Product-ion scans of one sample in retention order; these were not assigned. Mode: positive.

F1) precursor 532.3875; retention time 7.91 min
97.1040:36 136.0505:30 138.0938:38 143.0144:29 153.1263:35 159.0768:24 160.0989:31 171.1438:28 180.1398:27 185.0878:25 224.0993:13 234.0939:31 256.1320:26 281.2809:30 307.0254:12 311.1457:19 322.1212:21 339.1773:26 343.2274:26 382.3167:17 413.2955:17 431.3341:18 433.2312:20 462.3788:29 473.7755:19 477.3127:17 487.3538:13 524.9178:14 530.2370:29 532.3888:100

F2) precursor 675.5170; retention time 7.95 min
118.0841:4 136.0622:5 155.1081:4 184.0697:5 193.0442:4 198.8065:5 232.0094:5 242.2821:4 254.1509:4 258.8147:3 264.2798:3 280.2585:4 284.9671:3 285.2457:4 287.3310:3 293.2069:4 300.9397:3 316.1874:4 319.2234:3 319.2523:4 321.2401:100 322.2466:17 323.2571:3 324.3803:3 325.2294:3 337.2073:5 376.2468:5 377.2677:37 378.2274:4 378.2657:14 379.2720:3 381.2062:4 474.4295:4 575.4913:4 579.1691:3 654.3250:4

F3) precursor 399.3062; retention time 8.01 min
97.0961:13 124.9929:6 130.0615:12 146.0901:9 159.1118:12 163.0703:11 180.1797:12 184.0749:13 190.1657:8 200.9363:9 207.9967:12 223.1182:12 227.0818:11 260.1591:8 264.2632:13 271.1976:11 282.2716:13 288.8656:9 333.2359:8 340.3642:13 343.2141:12 357.1462:10 383.1485:10 399.3062:100

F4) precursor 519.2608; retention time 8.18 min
62.0131:6 119.0775:8 120.0883:5 122.0963:9 124.1100:7 131.0723:5 138.0494:5 155.9979:9 174.9510:5 189.0080:8 202.1047:8 216.9322:10 251.0546:7 260.2875:4 268.2985:6 280.2581:5 295.2148:6 307.1148:11 337.1703:7 363.1714:17 364.1768:5 380.1391:8 391.2415:6 419.2287:5 422.9243:9 424.2744:7 437.3119:4 457.2591:6 499.3096:5 503.4224:4 504.5157:6 513.2104:5 513.2870:4 516.3721:5 517.3084:8 519.2600:100

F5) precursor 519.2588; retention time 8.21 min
112.1086:5 138.0468:5 185.0766:5 217.2160:3 251.0440:5 253.8364:5 264.2628:3 273.8619:7 287.0168:5 303.1740:7 307.1046:8 308.1133:5 312.1838:4 324.2504:6 331.1667:5 336.2651:4 352.0662:5 359.3694:5 363.1670:15 363.2045:3 364.1674:4 364.1940:4 380.9489:5 389.2343:6 402.7943:4 424.2860:3 445.7485:3 447.8452:5 452.0914:5 479.0504:4 480.3086:4 501.1939:6 515.1614:4 516.5429:5 517.3651:5 519.2585:100

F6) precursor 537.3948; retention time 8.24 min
70.0171:11 159.0917:12 171.1020:12 235.0527:13 242.2878:13 251.0461:11 252.2746:15 254.2866:9 255.2258:12 264.2673:47 264.3140:16 265.2750:14 281.2905:14 282.2780:24 283.2777:24 289.2171:10 307.1110:38 309.1184:10 313.0944:10 325.1068:11 363.1717:52 364.1729:12 368.3411:16 429.2760:12 441.2203:17 442.2347:11 473.3380:15 475.3035:10 482.2323:10 492.9908:10 497.2783:100 497.3967:11 498.2782:33 498.4346:10 521.5069:14 537.3871:11

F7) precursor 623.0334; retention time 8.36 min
101.0992:19 123.9971:47 140.9088:25 195.0738:20 227.1269:18 247.9240:23 264.2682:36 290.9217:21 290.9881:19 292.9242:19 312.3003:21 315.1876:19 331.2108:20 331.9511:18 336.9478:18 353.2589:31 373.3024:25 391.9734:26 393.9673:34 394.0146:19 395.8279:19 413.9719:27 436.2277:19 466.0363:19 476.0044:22 477.9908:41 482.3856:19 495.9928:24 539.9207:28 540.0083:77 541.0058:40 557.9676:24 558.0164:32 569.5358:19 619.4963:22 623.0288:100

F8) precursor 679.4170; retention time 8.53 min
97.0981:8 124.9997:8 184.0711:10 208.1317:7 219.1750:9 259.1728:9 264.2717:14 323.1711:7 324.2762:7 325.2072:7 325.2799:8 333.2445:8 335.1586:7 343.1833:7 349.2677:8 353.2631:25 368.3454:7 379.2840:7 481.3820:8 491.2673:8 494.2325:8 495.2644:10 496.2675:9 544.5079:8 551.3275:20 552.3190:8 563.4987:9 607.3959:12 609.3924:8 641.3568:8 657.3228:8 663.4579:8 664.4651:10 667.7095:9 677.4096:15 679.4151:100

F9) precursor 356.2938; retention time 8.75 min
135.1154:9 149.1310:8 157.0800:7 159.0710:12 184.0768:17 188.1211:7 228.1318:7 230.1328:8 236.8791:9 245.1557:11 270.1874:5 283.2749:8 285.2624:9 298.9532:9 340.2034:8 342.8852:6 356.2930:100

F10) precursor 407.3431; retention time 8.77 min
86.0972:9 124.9981:16 138.9878:12 149.0194:10 156.9978:9 182.0849:12 184.0725:78 185.0745:12 195.0893:12 195.1129:13 196.0943:10 248.1936:8 249.0837:11 258.1053:14 258.2650:15 264.2668:31 265.2664:11 291.2157:6 325.1003:10 330.1773:11 331.2003:9 340.3575:8 351.2584:5 391.0574:13 392.2690:16 405.3130:9 405.3730:10 407.3425:100

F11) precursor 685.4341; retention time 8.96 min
97.0982:4 113.1320:6 164.0747:5 184.0755:23 209.1396:6 212.1487:4 246.2462:5 264.1957:7 264.2409:5 283.2882:5 284.1856:4 301.2120:8 311.2931:4 317.2096:4 322.1927:4 336.2659:4 339.2946:4 353.2654:5 371.2507:5 405.2247:4 444.8184:4 500.3444:4 517.3945:4 547.4250:4 552.3101:5 552.3411:5 553.3317:5 562.2255:4 591.5432:6 608.3987:5 609.4641:4 633.4626:5 644.4517:5 667.6274:4 682.4863:5 685.4336:100

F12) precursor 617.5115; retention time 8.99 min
97.1003:69 105.0671:54 143.0313:51 180.1374:49 184.0726:41 184.1724:45 185.0734:62 215.1183:44 253.1601:44 257.2407:47 264.2747:50 265.2569:51 269.9067:41 277.2188:54 301.1469:45 301.2093:47 329.9536:69 349.1308:46 377.3043:54 414.9628:56 423.2319:46 423.3260:50 441.3377:49 443.2900:44 475.9966:42 477.9846:59 481.2563:53 530.5400:69 540.0075:76 541.6506:41 573.4002:48 583.3967:61 583.4351:56 597.4329:48 615.5757:56 617.5128:100

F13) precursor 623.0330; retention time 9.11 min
88.0467:21 98.9858:22 123.0428:20 133.0851:20 153.0217:24 184.0716:68 188.0311:18 212.9139:19 221.0893:19 233.9360:20 237.1148:21 247.2424:18 264.2673:100 265.2744:34 268.9766:24 269.9350:30 282.2757:32 283.2728:18 310.3167:18 330.7157:18 333.9481:19 367.7278:20 393.9659:21 463.4355:24 475.9945:35 476.9875:24 477.9907:41 532.5378:20 540.0059:86 542.0295:18 558.0209:43 594.4286:23 604.5912:22 605.5839:18 621.4176:21 623.0306:91

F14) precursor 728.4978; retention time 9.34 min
87.0424:7 103.0736:7 117.0994:7 125.0043:11 133.0967:6 138.0426:7 167.1780:6 170.1080:6 175.1322:6 175.1880:6 177.1166:6 184.0732:100 185.0772:7 186.1226:14 215.1474:13 233.1778:10 244.1640:7 244.2043:8 291.2122:11 338.1681:6 360.7625:7 389.2513:9 409.7272:6 517.7788:6 589.5312:15 591.5439:11 630.5098:7 631.5534:10 632.4229:7 684.1809:8 685.4361:55 686.4382:38 686.5396:6 687.4333:14 725.5508:9 726.5545:8

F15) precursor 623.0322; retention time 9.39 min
87.0479:31 89.0587:19 123.0097:19 123.9994:26 128.1396:23 184.0711:20 220.8646:19 243.2142:22 247.2548:25 264.2665:100 265.2731:35 265.3019:19 266.3098:24 280.2651:17 282.2855:42 288.9370:21 289.9414:18 290.9332:23 311.9458:19 325.8892:17 329.9568:18 357.0266:22 375.9652:20 393.9702:24 413.9639:19 455.9868:43 477.9882:29 487.6919:21 499.4390:18 540.0098:58 558.0161:40 559.0204:17 620.3628:27 620.5590:17 621.4263:21 623.0297:100

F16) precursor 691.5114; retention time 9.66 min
83.0898:12 123.1178:10 124.1212:11 178.0570:12 184.0727:17 190.9097:10 211.0907:10 220.1386:9 228.1379:10 260.2206:12 280.2586:10 321.2480:10 349.1974:11 353.2301:12 354.2397:13 355.2389:12 409.2626:18 410.2510:14 469.3255:10 520.3783:10 544.0215:10 549.4764:16 551.4985:12 552.8665:10 644.5177:10 672.3719:10 686.4705:11 687.4598:13 687.5594:11 688.3572:11 688.4819:10 688.5527:21 689.4402:14 689.4869:30 689.6751:12 691.5114:100

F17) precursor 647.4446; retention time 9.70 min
87.0489:18 119.1233:15 121.1014:19 145.0856:18 181.0965:15 206.1351:17 211.0906:20 252.2643:17 253.2676:16 264.2667:100 264.3220:20 265.2691:27 265.3054:19 282.2801:52 283.2885:18 288.2282:20 292.3024:15 308.1973:15 353.3368:17 369.1895:15 453.3620:15 527.3671:15 600.6195:16 605.6479:15 611.3851:16 613.6039:18 617.9398:20 630.4750:18 632.6311:31 633.0881:17 644.5133:32 644.5498:16 644.6011:22 644.6594:15 645.4711:29 647.4361:23

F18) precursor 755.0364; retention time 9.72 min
48.9763:6 87.0500:8 104.1085:7 115.0729:6 117.0930:22 118.0884:6 129.0729:7 131.8589:6 146.1145:8 146.9832:6 154.1170:7 164.0112:6 184.0728:100 186.1271:21 215.1416:10 244.1656:7 253.1726:8 270.7008:9 273.1887:14 273.6952:6 302.2136:7 311.3004:6 387.7976:9 421.0099:8 573.4815:6 605.1683:6 618.5228:6 622.8512:6 667.4893:6 679.4575:10 685.4689:6 694.5043:9 695.4476:6 697.4816:10 722.9261:8 753.4722:6

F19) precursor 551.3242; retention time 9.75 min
115.9658:8 133.0851:6 152.1097:7 188.0883:6 202.0511:6 214.1104:6 215.1530:6 223.2432:7 237.1116:6 251.2530:6 252.2682:7 263.2788:8 264.2659:28 264.3069:9 265.2675:10 278.2535:7 278.2884:8 282.2859:8 282.3221:7 329.2710:6 340.2949:6 341.1902:7 343.3822:5 381.1477:6 397.2887:5 398.3235:5 434.3533:5 437.3205:8 461.2596:8 509.2242:6 511.2133:5 511.2987:12 519.5167:7 549.4900:6 549.5773:7 551.3271:100

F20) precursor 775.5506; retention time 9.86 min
86.0954:16 117.0911:40 131.0291:16 157.1040:20 165.1562:14 175.1321:36 175.1582:14 177.1404:16 184.0736:100 186.1213:17 189.0736:15 215.1409:25 233.1774:26 234.1763:35 240.1580:14 243.2919:15 247.1143:32 262.1964:15 282.1653:14 293.1968:19 302.2052:17 325.0753:14 331.7251:15 332.6816:14 349.2588:18 371.2509:20 407.3004:17 408.3040:15 483.3253:14 487.3235:16 492.0215:15 619.6059:15 661.5975:25 744.6151:14 767.9132:15 773.5881:33

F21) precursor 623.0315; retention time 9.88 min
107.0405:8 109.1008:11 117.0195:7 123.0165:7 165.1436:8 182.9686:7 212.9286:8 232.9250:8 247.2083:7 250.2493:7 252.2682:24 264.2683:100 265.2737:13 268.9313:7 282.2811:13 283.2838:7 289.9453:7 309.9378:7 330.9547:7 351.9521:9 377.1967:8 393.9643:8 412.0042:6 415.9638:8 455.9895:9 477.9927:11 540.0087:44 540.9961:8 558.0184:10 558.0863:7 582.3076:7 586.7194:8 619.3718:11 620.3902:8 620.5867:8 623.0281:39

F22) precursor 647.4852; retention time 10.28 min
95.0912:10 123.0407:9 166.1054:10 184.0735:22 207.1037:9 215.1649:10 218.2257:13 247.2644:9 250.2585:11 252.2683:23 260.1597:11 262.2530:11 262.2962:10 264.2689:100 265.2718:18 282.2822:30 300.2643:11 321.2446:11 337.2718:12 353.1947:10 363.2247:9 371.2357:11 380.3568:9 383.3362:10 390.2245:9 435.3403:12 468.3830:11 486.3280:10 549.5018:10 588.5549:10 600.4099:9 601.6136:11 644.4473:14 644.5314:12 645.4735:22 647.4888:30

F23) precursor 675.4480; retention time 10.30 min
87.0442:15 95.0873:17 99.0798:13 115.0771:12 117.0908:18 123.1157:13 127.0730:13 131.0907:15 157.1253:17 157.1473:12 175.1407:15 177.1193:13 203.1039:14 206.1395:19 209.1225:13 215.1643:15 235.1599:13 264.1784:16 271.1229:12 287.1862:14 292.2921:12 309.2485:14 315.2939:14 319.2098:20 331.2566:15 335.2153:12 429.2729:12 504.3201:13 558.4662:12 575.4891:20 578.5858:11 671.3776:14 672.4904:19 673.4958:100 673.5839:17 673.8986:17

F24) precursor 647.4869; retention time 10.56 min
93.0706:11 111.0801:11 184.8881:12 252.2701:17 260.1567:15 262.2536:29 264.2686:100 264.3060:12 265.2682:13 267.0179:10 275.9857:11 281.9119:11 282.2859:31 283.2823:13 286.8665:13 290.1823:10 292.3060:10 299.2562:14 302.1586:13 317.2137:12 325.3481:12 335.2257:22 368.3804:12 391.2494:14 391.3684:13 549.4730:11 587.5382:12 602.5750:11 603.5269:10 628.5900:12 644.5992:11 644.6497:12 645.3686:17 645.4863:27 645.5837:10 647.4883:42

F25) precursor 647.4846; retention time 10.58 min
80.9493:16 99.0828:14 111.0884:12 118.0625:14 135.1202:12 179.0665:12 184.8880:12 195.1213:12 250.2454:11 251.2502:11 252.2664:20 261.1739:11 262.2517:45 263.2529:25 264.2686:100 265.2772:14 282.2792:20 284.3166:14 312.8737:13 335.2221:29 337.2841:15 338.2413:17 340.2807:14 351.2586:12 389.2396:13 399.1735:11 507.3605:15 563.3768:14 575.4106:14 587.5358:24 588.5867:12 592.4968:12 632.6299:14 645.3657:28 645.4774:13 647.4841:61

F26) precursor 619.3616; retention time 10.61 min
93.0705:24 105.9879:34 116.0794:40 125.9929:25 145.0997:25 149.1310:27 163.0071:29 171.1335:26 175.1432:25 208.8896:26 211.0990:26 242.1366:23 264.2696:100 282.2833:28 289.9381:23 331.2146:24 335.2570:24 351.9851:28 393.9715:24 413.9749:31 414.0639:34 477.9822:60 490.3030:25 534.5488:28 540.0007:49 558.0201:29 559.0062:35 567.3182:29 573.3616:25 579.3459:24 594.3945:36 603.9069:28 616.5779:24 617.4352:25 617.5078:40 619.3627:91

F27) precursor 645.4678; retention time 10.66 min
71.0590:12 99.0767:14 101.0632:12 121.0991:12 124.1167:17 133.0872:13 157.1547:12 170.1363:13 173.1181:12 181.0161:12 252.2655:11 262.2504:22 263.2643:17 264.2663:100 265.2740:13 280.2650:12 282.2757:26 297.2473:11 303.1471:11 313.2811:12 333.2135:14 335.2278:10 340.3536:15 364.2518:11 389.2292:11 389.3647:12 475.0226:12 481.2906:17 492.5107:14 493.1064:12 513.1614:12 531.2368:12 553.3337:17 591.3582:31 643.5318:13 645.4658:49

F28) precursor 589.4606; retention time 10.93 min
83.0880:13 115.0814:12 177.1298:11 199.1907:12 219.2164:8 235.1355:9 262.2639:8 284.2963:6 295.1435:6 310.3400:9 313.1971:6 327.3443:9 327.3946:10 347.2018:9 364.9884:6 389.2393:11 404.2690:6 459.3322:8 474.7282:6 475.1831:8 475.3391:8 523.2526:6 525.8568:11 528.3715:8 545.3790:9 546.3932:14 575.5009:7 586.4972:7 586.8294:7 587.2147:6 587.3447:7 587.5486:100 587.6176:10 587.6835:8

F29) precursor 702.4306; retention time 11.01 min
87.0421:10 95.0909:11 100.8633:12 165.1609:9 175.1296:9 184.0728:100 193.0768:10 200.1170:13 206.1458:13 212.1424:9 245.2142:13 264.2651:9 265.2462:9 289.2608:12 307.3000:10 359.0343:11 362.3111:13 363.2425:10 367.2696:10 381.3099:9 399.9470:9 429.2757:18 447.3785:10 476.3525:10 477.2988:10 538.5995:9 559.4750:11 591.5371:10 605.5469:15 607.5699:9 644.5916:9 653.5262:9 698.4788:10 699.0147:10 700.4515:11 702.4333:23

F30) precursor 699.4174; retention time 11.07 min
111.0864:9 163.1190:6 184.0723:7 187.0731:7 206.8979:8 242.2793:6 245.2307:7 260.1503:8 303.0715:8 306.1767:8 311.2971:8 317.1995:7 319.0361:11 328.2804:8 346.0401:6 363.3083:8 371.1594:6 416.1949:7 444.3874:6 500.5421:7 522.5123:8 559.5147:7 577.5252:6 589.3139:7 599.4869:7 615.1069:7 621.8748:7 622.3607:7 623.3740:9 632.5125:6 661.8268:8 675.4378:8 682.5497:6 692.6568:7 697.3209:8 699.4161:100

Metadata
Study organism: Homo sapiens
MS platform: maXis
Preparation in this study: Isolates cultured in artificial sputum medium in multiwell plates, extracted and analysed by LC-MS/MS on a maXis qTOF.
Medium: artificial sputum medium
Material: culture
Study: CF Strains ASM Media
